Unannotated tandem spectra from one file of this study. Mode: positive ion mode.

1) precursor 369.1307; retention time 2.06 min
52.8501[79]  52.9344[98]
77.7852[92]  83.3769[100]
108.5699[90]  154.6756[87]
249.4691[99]  333.4622[97]

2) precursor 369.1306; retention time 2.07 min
61.0441[17]  216.2653[100]
304.2546[26]  304.6982[21]

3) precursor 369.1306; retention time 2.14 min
64.8342[90]  65.5235[84]
221.0591[100]

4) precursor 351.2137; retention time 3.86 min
58.9981[18]  74.8876[15]
77.0084[100]  79.0537[24]
95.0191[65]  155.0549[18]
221.0695[22]  259.1177[19]

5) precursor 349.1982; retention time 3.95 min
89.0853[13]  97.1363[13]
188.1597[13]  304.2402[18]
309.9199[12]  315.1830[100]
333.1747[25]

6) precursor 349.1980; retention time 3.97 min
84.9061[67]  221.0710[100]
310.3077[67]  317.3212[65]

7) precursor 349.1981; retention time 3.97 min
51.9907[10]  101.9790[11]
241.8406[11]  271.1095[13]
315.1808[100]  333.1871[57]

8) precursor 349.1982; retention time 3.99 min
52.2327[45]  66.8153[43]
67.1638[47]  71.7666[42]
94.2971[45]  221.0658[54]
315.1808[100]  335.5881[53]

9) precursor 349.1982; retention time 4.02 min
57.8997[39]  81.9252[56]
221.0839[49]  315.1801[100]
333.1898[62]

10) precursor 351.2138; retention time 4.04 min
173.7615[85]  248.6615[100]

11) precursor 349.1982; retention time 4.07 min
73.0600[56]  94.1328[66]
123.9808[62]  221.0679[100]
245.0043[62]  262.0435[62]
275.6986[73]

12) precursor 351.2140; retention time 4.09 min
67.9851[71]  138.9023[97]
187.0432[79]  299.1476[84]
301.6707[100]
